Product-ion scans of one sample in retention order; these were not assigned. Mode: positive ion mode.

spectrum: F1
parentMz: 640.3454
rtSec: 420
x: [80.947,131.084,149.092,162.076,188.092,220.036,228.977,294.074,311.255,337.273,338.278,480.273,538.296,539.302,556.305,557.298,604.337,605.328,622.338,638.397,638.426,640.349]
ab: [83,116,79,76,102,125,81,118,81,999,283,90,155,88,454,88,167,90,236,107,151,964]

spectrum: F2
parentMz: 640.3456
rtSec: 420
x: [129.103,140.068,153.061,188.092,268.065,294.072,304.088,313.272,317.276,319.275,337.275,338.273,361.279,452.313,556.300,557.296,563.313,604.327,605.329,622.343,637.378,640.348]
ab: [77,72,66,275,83,81,95,86,99,68,753,136,66,70,301,75,83,105,187,68,83,999]

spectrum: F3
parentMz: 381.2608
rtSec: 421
x: [121.098,135.115,145.101,171.153,185.015,193.043,249.047,261.182,271.203,297.181,317.736,320.140,333.287,354.347,362.241,363.228,363.271,363.304,364.238,379.246,379.743,381.263]
ab: [37,33,35,42,38,34,58,40,35,34,39,50,35,34,50,38,35,37,43,287,48,999]

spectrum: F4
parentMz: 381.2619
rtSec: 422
x: [97.099,100.124,110.106,117.067,135.114,139.115,166.088,167.109,177.132,184.117,199.149,201.094,219.175,265.198,301.067,309.032,325.164,339.195,362.229,379.250,379.714,381.260]
ab: [62,47,45,63,49,62,47,57,66,42,45,42,41,52,41,55,52,126,75,256,47,999]

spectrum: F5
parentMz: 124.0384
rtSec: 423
x: [78.032,106.027,113.970,124.038]
ab: [31,22,48,999]

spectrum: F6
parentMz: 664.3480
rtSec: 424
x: [87.953,89.874,134.062,137.131,188.094,206.104,220.034,277.229,361.277,362.274,490.355,562.285,580.308,581.308,628.309,646.343,647.333,649.351,661.318,661.432,662.369,664.352]
ab: [74,74,69,83,276,83,178,78,345,90,91,91,402,71,124,248,88,67,76,83,176,999]

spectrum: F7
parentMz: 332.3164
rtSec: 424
x: [90.053,97.065,124.129,145.049,146.098,159.117,190.068,237.118,249.186,257.162,261.104,268.132,278.279,284.298,296.299,312.109,314.315,315.181,315.311,323.735,330.295,332.319]
ab: [55,37,61,42,37,36,40,51,45,37,52,64,42,49,115,43,118,55,60,82,51,999]

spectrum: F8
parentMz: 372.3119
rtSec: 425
x: [85.026,99.079,105.072,144.099,163.077,174.136,179.170,211.225,268.252,275.170,313.240,314.241,319.198,327.654,339.715,352.717,354.307,355.266,356.180,357.288,370.242,372.313]
ab: [173,19,14,26,22,17,11,12,16,13,55,26,11,12,15,17,14,44,11,11,26,999]

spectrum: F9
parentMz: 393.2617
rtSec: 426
x: [77.038,83.073,85.027,95.086,111.077,115.036,121.099,181.082,209.135,223.136,245.238,253.118,303.121,343.139,345.187,365.296,377.163,380.778,391.159,391.250,391.327,393.263]
ab: [33,35,58,33,34,35,39,39,37,39,36,34,32,36,36,45,35,35,53,727,31,999]

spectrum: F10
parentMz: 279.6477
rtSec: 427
x: [81.070,91.053,93.067,104.103,105.068,125.000,131.000,145.099,147.080,156.979,158.037,165.133,166.127,184.073,210.973,211.129,233.105,233.140,240.101,245.227,247.128,270.152]
ab: [476,428,666,412,428,888,444,428,745,492,428,428,444,999,444,666,460,809,666,412,412,999]

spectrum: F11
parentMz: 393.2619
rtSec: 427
x: [82.072,95.083,96.089,105.066,109.103,171.131,179.144,189.168,193.155,219.212,223.186,263.242,272.147,279.009,309.289,327.265,334.696,335.234,371.753,391.167,391.247,393.263]
ab: [27,51,37,30,37,28,50,24,26,29,31,24,29,32,38,36,27,55,26,97,798,999]

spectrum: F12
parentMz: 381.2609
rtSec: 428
x: [123.040,135.121,153.087,165.087,177.167,281.136,289.213,316.173,320.250,330.126,335.167,337.250,337.671,342.170,360.259,365.313,366.329,373.697,375.293,379.248,379.290,381.263]
ab: [47,40,47,54,58,42,49,45,49,64,47,54,64,111,44,58,44,54,60,203,60,999]

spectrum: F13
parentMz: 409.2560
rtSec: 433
x: [108.048,109.097,137.123,172.107,177.164,240.124,263.227,307.256,308.273,309.280,321.171,329.246,330.251,347.252,357.271,361.711,383.176,389.236,389.290,391.252,392.254,409.253]
ab: [251,191,211,181,236,211,196,251,191,331,999,843,186,447,196,191,231,256,176,407,266,723]

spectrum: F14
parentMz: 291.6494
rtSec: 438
x: [81.067,85.062,86.096,96.087,104.106,105.110,118.917,136.923,149.006,154.942,157.017,157.102,162.900,184.077,199.980,203.045,228.966,253.066,254.989,261.145,270.149,289.183]
ab: [360,373,719,399,812,399,413,346,373,533,453,506,493,999,453,426,426,440,399,533,666,386]

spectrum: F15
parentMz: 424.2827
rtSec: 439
x: [170.997,189.097,189.130,232.184,252.269,257.198,270.279,271.207,278.168,320.187,325.293,326.282,333.255,335.191,337.079,345.233,349.274,380.330,383.254,386.295,407.282,424.286]
ab: [49,52,54,51,434,54,159,54,80,49,65,52,49,60,58,49,70,60,52,56,81,999]

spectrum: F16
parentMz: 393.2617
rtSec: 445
x: [115.129,279.164,348.652,371.271,391.248,393.262]
ab: [14,17,13,21,634,999]

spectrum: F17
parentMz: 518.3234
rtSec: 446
x: [86.095,104.103,109.097,146.983,164.994,184.073,185.079,198.116,222.134,232.053,313.271,314.033,314.282,459.252,474.138,498.311,500.379,502.328,503.344,515.375,516.371,518.324]
ab: [82,140,73,336,59,540,58,56,58,58,349,58,59,434,67,59,58,59,70,64,64,999]

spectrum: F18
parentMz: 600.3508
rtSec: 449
x: [122.059,140.072,152.069,170.080,188.091,189.098,206.102,220.038,221.041,276.064,438.302,498.297,516.309,517.313,518.327,546.322,564.330,565.333,566.338,582.339,583.346,600.350]
ab: [201,73,186,53,443,80,128,235,44,166,76,52,766,297,66,118,594,181,53,305,57,999]

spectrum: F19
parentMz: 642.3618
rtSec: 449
x: [122.058,140.070,152.070,170.082,188.091,189.092,206.104,220.039,294.074,313.274,339.247,339.291,340.292,540.307,558.316,559.323,588.336,606.344,607.336,624.350,625.356,642.361]
ab: [114,65,208,53,299,41,69,84,47,36,44,560,205,108,315,97,44,170,74,197,52,999]

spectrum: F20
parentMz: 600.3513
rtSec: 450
x: [122.058,123.067,140.071,152.069,170.080,188.092,189.096,206.106,220.036,276.064,438.298,516.308,517.317,518.315,546.311,547.328,564.331,565.338,566.339,582.342,583.343,600.350]
ab: [298,43,95,197,45,494,33,67,173,258,69,834,235,44,70,33,386,122,50,304,50,999]

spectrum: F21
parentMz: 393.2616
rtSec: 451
x: [81.067,124.057,149.125,161.135,179.143,184.075,187.035,222.022,227.202,261.138,270.965,273.185,278.034,279.242,290.181,345.157,356.177,378.325,386.285,391.245,391.734,393.260]
ab: [11,12,12,11,22,17,12,11,13,14,12,11,13,14,14,16,13,12,12,269,13,999]

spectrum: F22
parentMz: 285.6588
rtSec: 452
x: [104.109,112.991,118.918,136.934,154.940,156.941,167.040,184.071,198.969,216.971,228.976,230.991,251.193,253.131,255.850,258.038,267.127,267.233,268.146,268.300,275.174,277.154]
ab: [195,302,302,258,383,182,371,873,314,207,214,232,189,232,220,320,182,207,220,465,264,999]

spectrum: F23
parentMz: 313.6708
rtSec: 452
x: [81.058,85.001,85.100,97.096,130.028,149.011,167.043,184.073,185.100,192.959,214.941,231.184,240.106,252.959,256.012,267.240,269.265,270.275,271.289,277.151,296.141,313.675]
ab: [96,106,93,91,81,124,73,207,98,129,103,93,121,98,129,81,131,106,76,305,83,999]

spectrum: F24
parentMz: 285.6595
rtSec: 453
x: [86.094,95.085,112.992,123.114,134.007,136.939,154.943,158.037,167.047,172.148,172.951,180.965,184.071,187.087,190.964,192.955,232.953,258.037,267.153,267.818,268.301,277.152]
ab: [251,177,170,306,170,177,156,184,204,190,163,184,387,197,238,177,184,306,238,163,999,387]

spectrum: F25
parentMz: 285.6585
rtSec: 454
x: [97.099,104.104,117.068,137.127,154.041,154.943,172.951,184.073,203.177,210.963,212.191,216.985,233.085,243.133,246.141,266.291,267.849,268.160,268.302,270.139,270.300,277.158]
ab: [182,214,182,270,198,309,206,999,246,476,262,436,214,198,238,238,238,317,666,206,198,254]

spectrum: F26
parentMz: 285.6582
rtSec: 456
x: [104.105,109.101,112.991,116.071,124.999,141.958,145.104,154.939,171.006,184.074,198.969,226.009,243.141,264.071,268.298,271.224,276.027,276.828,276.853,277.157,280.690,283.023]
ab: [220,239,167,139,115,115,110,315,172,999,315,196,210,139,148,148,163,124,134,631,163,129]

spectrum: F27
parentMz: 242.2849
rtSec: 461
x: [86.103,95.082,168.986,195.970,198.968,207.172,218.147,221.113,226.173,229.150,242.285]
ab: [69,61,30,54,30,52,65,54,54,50,999]

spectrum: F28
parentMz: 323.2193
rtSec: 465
x: [94.070,99.080,138.989,148.108,149.013,151.115,157.083,169.037,179.142,185.148,206.018,224.063,245.151,265.256,277.228,278.147,285.124,287.984,294.170,297.266,321.232,323.223]
ab: [109,99,109,158,109,129,124,129,104,114,153,143,99,139,129,129,143,99,109,129,153,999]

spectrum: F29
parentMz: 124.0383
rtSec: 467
x: [123.051,123.085,124.038,124.087]
ab: [138,66,999,282]

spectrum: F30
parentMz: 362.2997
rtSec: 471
x: [95.072,102.088,123.113,193.159,234.187,277.221,282.283,283.222,283.264,284.188,284.268,285.276,302.194,318.250,323.167,335.208,340.320,342.279,353.222,360.237,360.682,362.300]
ab: [37,241,48,35,34,43,44,44,90,41,42,33,162,32,45,35,136,36,35,42,42,999]

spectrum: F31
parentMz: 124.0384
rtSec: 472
x: [78.032,83.062,84.042,106.025,124.038]
ab: [32,56,21,27,999]

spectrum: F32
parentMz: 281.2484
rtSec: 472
x: [83.084,95.081,97.100,111.078,111.117,125.002,125.098,125.131,136.929,137.097,161.131,166.999,172.955,184.076,197.154,198.156,228.979,243.134,245.221,246.991,262.124,271.124]
ab: [759,562,999,395,395,458,333,448,666,385,728,343,500,593,448,354,583,489,874,437,843,562]

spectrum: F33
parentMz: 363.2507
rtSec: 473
x: [102.090,123.118,128.107,131.074,136.924,149.011,172.952,179.144,185.868,186.050,194.097,214.249,247.086,252.176,257.800,283.269,302.198,319.192,340.317,343.721,361.235,363.252]
ab: [48,59,29,25,26,32,28,25,31,30,23,25,25,24,29,29,24,24,85,35,65,999]

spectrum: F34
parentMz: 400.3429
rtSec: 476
x: [85.027,144.103,199.074,239.238,299.164,341.270,398.299,400.343]
ab: [176,19,6,11,11,40,7,999]

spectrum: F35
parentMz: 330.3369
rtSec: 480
x: [107.084,118.064,126.022,155.018,196.862,217.116,240.244,252.133,255.208,271.892,282.321,294.313,295.221,295.334,305.208,310.310,311.300,312.327,313.276,313.319,328.227,330.338]
ab: [40,53,43,50,50,50,45,45,39,81,112,62,40,57,47,84,90,636,51,79,42,999]

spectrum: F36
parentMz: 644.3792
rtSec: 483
x: [122.059,134.057,140.068,152.071,188.092,267.264,276.064,294.070,317.219,341.268,341.309,342.313,349.233,542.325,543.328,560.333,561.337,590.339,608.358,626.373,627.357,644.379]
ab: [44,54,49,191,391,43,46,54,42,45,854,92,50,133,48,305,135,52,229,212,83,999]

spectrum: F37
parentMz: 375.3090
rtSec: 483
x: [95.077,97.988,102.089,123.114,128.105,131.031,137.041,161.023,199.166,271.176,281.244,282.282,309.281,341.247,341.332,355.285,356.265,366.323,367.333,373.234,373.354,375.308]
ab: [81,95,316,432,218,140,83,86,89,92,81,89,265,89,98,203,95,116,81,218,131,999]

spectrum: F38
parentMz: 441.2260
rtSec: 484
x: [107.083,129.104,135.001,165.096,175.123,189.127,192.074,243.210,258.112,266.275,321.248,323.158,323.652,367.277,373.248,385.317,403.349,404.289,438.402,439.300,439.373,441.228]
ab: [30,40,31,30,28,33,23,25,25,26,30,27,30,24,24,55,27,26,28,109,30,999]

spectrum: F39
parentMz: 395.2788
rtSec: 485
x: [80.947,95.015,111.082,127.038,153.126,205.146,210.111,212.977,225.133,237.040,261.099,302.690,304.685,313.210,320.253,342.664,347.183,362.735,392.916,393.260,393.306,395.278]
ab: [66,57,68,72,59,55,78,81,53,53,85,98,57,55,55,55,74,70,62,615,64,999]

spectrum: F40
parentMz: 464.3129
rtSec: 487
x: [139.023,139.077,152.990,155.006,155.112,189.159,198.053,221.156,269.237,292.304,293.302,307.271,310.312,324.294,364.323,365.330,385.292,421.265,446.303,448.347,451.293,464.318]
ab: [51,52,65,61,58,49,65,62,65,267,75,196,136,64,400,91,55,61,59,64,56,999]

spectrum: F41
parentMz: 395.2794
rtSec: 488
x: [121.099,122.024,149.135,151.146,201.165,220.114,223.169,239.095,239.139,274.168,293.302,295.153,309.132,316.093,323.664,333.150,338.214,347.263,370.067,378.293,393.261,395.279]
ab: [21,20,23,27,24,20,21,29,22,24,20,50,21,22,49,25,26,21,26,25,214,999]

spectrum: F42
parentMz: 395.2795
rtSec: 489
x: [81.067,83.085,85.024,151.111,161.136,176.142,249.228,265.217,275.129,281.169,308.229,311.240,321.205,341.188,344.955,354.182,371.233,393.163,393.262,393.317,393.351,395.280]
ab: [39,38,30,48,32,34,42,43,34,43,38,42,44,34,33,39,33,33,234,36,50,999]

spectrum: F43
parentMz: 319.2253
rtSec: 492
x: [109.102,130.998,135.116,161.099,175.104,203.182,213.085,219.153,221.941,256.210,275.123,279.126,279.155,285.214,286.127,288.686,295.168,296.121,300.302,313.221,317.192,319.222]
ab: [130,97,102,106,106,142,122,114,89,126,106,138,211,118,126,97,97,102,106,102,118,999]

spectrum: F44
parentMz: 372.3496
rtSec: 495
x: [79.019,88.073,95.081,109.104,167.142,184.072,217.160,238.967,251.945,263.201,268.151,273.156,279.160,298.310,306.217,310.310,324.327,328.321,355.284,356.293,370.324,372.349]
ab: [87,83,146,67,61,146,87,61,69,67,67,61,63,71,69,391,79,197,183,75,83,999]

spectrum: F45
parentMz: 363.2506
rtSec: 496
x: [111.032,170.076,205.161,210.137,223.144,239.147,245.272,257.813,283.262,293.125,308.663,322.690,324.148,341.261,342.193,343.149,347.264,352.253,360.181,361.178,361.237,363.253]
ab: [30,58,26,37,28,25,33,36,33,26,34,34,28,32,32,28,51,37,26,46,51,999]

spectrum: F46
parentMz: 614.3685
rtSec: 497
x: [77.987,122.058,140.071,158.082,159.090,176.091,220.039,276.060,294.082,319.221,341.305,342.311,350.350,512.868,542.323,543.331,560.248,560.340,561.332,578.338,596.353,614.369]
ab: [56,256,257,449,61,183,55,60,127,79,819,235,48,46,98,117,49,412,137,88,106,999]

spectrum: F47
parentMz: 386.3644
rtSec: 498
x: [109.100,113.020,126.020,209.141,223.067,235.240,241.200,270.224,270.283,277.108,282.281,283.285,283.338,300.286,323.988,327.243,333.192,342.750,351.299,364.664,368.374,386.367]
ab: [190,93,176,101,97,97,93,90,104,93,701,158,147,762,86,86,104,90,140,93,108,999]

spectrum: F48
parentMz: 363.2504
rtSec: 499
x: [112.025,136.930,149.102,179.224,180.953,194.111,209.134,223.047,257.105,280.240,317.006,329.146,329.655,338.155,340.202,345.302,345.337,346.153,361.173,361.241,361.309,363.252]
ab: [47,67,35,34,37,50,35,38,41,47,44,139,64,38,59,70,60,50,35,126,56,999]

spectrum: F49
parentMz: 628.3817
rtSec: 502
x: [122.059,140.071,152.070,153.072,188.092,206.102,220.036,276.065,322.232,322.734,325.237,326.238,473.855,544.342,545.345,546.350,574.350,592.367,593.369,610.372,611.388,628.381]
ab: [192,64,111,48,305,85,149,98,52,47,999,226,81,479,179,90,84,187,80,140,51,544]

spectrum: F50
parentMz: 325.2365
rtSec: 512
x: [93.067,111.079,111.114,121.100,135.117,137.130,139.110,149.135,153.129,157.120,177.165,181.163,199.170,213.184,247.238,265.251,266.256,277.225,283.263,284.270,323.257,325.238]
ab: [66,158,69,86,180,111,189,142,76,73,109,81,64,122,214,295,64,80,799,89,440,999]

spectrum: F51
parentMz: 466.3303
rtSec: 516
x: [75.041,89.058,98.981,111.115,142.028,155.010,177.116,272.211,283.175,294.316,295.320,312.327,313.331,338.276,392.292,423.291,425.304,448.320,449.326,450.333,466.331]
ab: [10,13,10,9,16,61,9,9,20,421,58,70,13,10,31,25,51,37,10,25,999]

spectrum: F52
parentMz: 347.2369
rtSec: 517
x: [111.085,112.026,114.024,131.000,148.072,149.013,149.133,167.034,223.051,230.135,237.220,293.181,309.278,311.195,311.263,312.179,321.194,327.299,329.266,331.259,335.194,347.237]
ab: [114,197,110,151,96,259,90,90,101,158,265,88,83,118,169,92,83,138,217,116,140,999]

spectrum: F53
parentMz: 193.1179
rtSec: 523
x: [81.068,85.102,112.085,112.987,124.062,130.999,135.041,147.116,149.010,167.023,168.024]
ab: [384,492,384,400,353,907,400,353,999,169,369]

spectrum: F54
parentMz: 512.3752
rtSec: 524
x: [97.100,104.105,112.027,131.001,149.010,184.073,193.114,223.048,230.136,231.142,237.220,293.185,311.190,329.201,341.301,348.244,348.745,349.244,509.379,510.337,510.395,512.378]
ab: [22,104,103,37,29,64,46,96,201,21,25,59,211,93,30,999,479,31,77,29,213,112]

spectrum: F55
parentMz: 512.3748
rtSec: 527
x: [104.106,112.029,131.001,149.011,184.073,223.049,230.135,239.142,293.178,311.190,312.191,329.200,330.203,341.308,348.244,348.746,349.246,350.242,385.229,509.384,510.396,512.376]
ab: [42,34,46,26,28,48,155,25,65,240,44,104,25,33,999,451,90,32,28,28,97,179]

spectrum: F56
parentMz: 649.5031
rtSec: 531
x: [321.240,322.271,323.275,351.251,352.253,482.342,512.377,647.451]
ab: [999,681,112,441,24,24,39,52]

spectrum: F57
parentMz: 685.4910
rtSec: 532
x: [219.213,237.221,311.264,327.163,329.267,351.252,352.253,353.257,354.257,355.729,356.229,357.231,357.728,360.239,383.188,385.186,387.189,519.862,520.362,521.361,521.864,522.357]
ab: [158,473,203,507,213,692,999,885,426,148,400,515,216,166,444,378,137,140,284,557,293,193]

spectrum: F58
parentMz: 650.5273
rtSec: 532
x: [133.102,211.038,305.249,319.226,321.241,322.272,323.273,348.245,351.249,352.252,512.895,647.444,648.474]
ab: [23,35,23,22,999,969,231,36,574,133,26,51,28]

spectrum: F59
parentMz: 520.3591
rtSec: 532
x: [121.102,137.135,184.072,237.222,311.262,323.157,327.159,328.165,329.266,355.732,356.229,356.733,357.226,357.731,358.221,358.730,360.245,383.185,384.188,387.191,517.348,517.382]
ab: [159,162,489,405,227,167,578,162,238,330,402,289,491,502,184,332,211,999,170,167,305,165]

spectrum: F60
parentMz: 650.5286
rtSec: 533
x: [191.045,210.000,234.976,321.240,322.272,323.101,323.275,324.278,348.246,351.251,352.253,483.299,493.939,647.434,647.483,648.414,648.465]
ab: [24,30,22,832,999,22,200,48,37,505,84,21,27,32,21,20,29]

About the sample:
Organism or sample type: Mus musculus
Instrument: maXis
Preparation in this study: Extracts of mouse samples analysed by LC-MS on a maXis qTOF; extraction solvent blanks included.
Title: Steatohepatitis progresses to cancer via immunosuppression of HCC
